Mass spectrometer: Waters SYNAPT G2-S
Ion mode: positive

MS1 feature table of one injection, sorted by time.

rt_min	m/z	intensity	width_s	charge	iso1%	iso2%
12.90	363.163	5.3e2	43	-	-	-
12.90	120.543	3.9e2	8	-	-	-
12.93	115.836	1.3e3	10	-	-	-
12.93	115.303	9.9e2	11	-	-	-
12.93	182.646	8.4e2	9	-	-	-
12.93	724.334	7.3e2	36	-	-	-
12.93	180.498	6.1e2	9	-	-	-
12.93	115.961	5.8e2	11	-	-	-
12.93	115.252	5.7e2	10	-	-	-
12.93	115.934	5.6e2	10	-	-	-
12.93	182.569	5.3e2	21	-	-	-
12.93	552.263	4.1e2	17	-	-	-
12.95	115.735	1.5e3	10	-	-	-
12.95	182.674	7.5e2	12	-	-	-
12.97	182.236	5.3e2	12	-	-	-
12.97	115.210	5.0e2	9	-	-	-
12.97	182.833	4.2e2	6	-	-	-
12.98	113.997	7.0e2	9	-	-	-
12.98	115.744	6.9e2	12	-	-	-
12.98	114.133	6.7e2	9	-	-	-
12.98	810.371	6.5e2	53	-	-	-
12.98	114.214	5.0e2	7	-	-	-
12.98	120.466	4.5e2	11	-	-	-
12.98	173.080	4.4e2	23	-	-	-
12.98	114.160	4.4e2	12	-	-	-
12.98	116.641	3.8e2	11	-	-	-
13.00	182.659	6.4e2	8	-	-	-
13.00	114.226	6.1e2	11	-	-	-
13.00	115.943	6.0e2	7	-	-	-
13.00	446.135	3.8e2	7	-	-	-
13.02	115.654	5.6e2	23	-	-	-
13.03	182.751	7.5e2	12	-	-	-
13.03	115.179	6.3e2	11	-	-	-
13.03	182.815	5.7e2	7	-	-	-
13.03	115.842	4.7e2	7	-	-	-
13.03	277.128	3.4e2	14	-	-	-
13.05	115.704	1.1e3	7	-	-	-
13.05	115.825	6.0e2	28	-	-	-
13.05	113.988	4.3e2	10	-	-	-
13.05	182.077	4.0e2	13	-	-	-
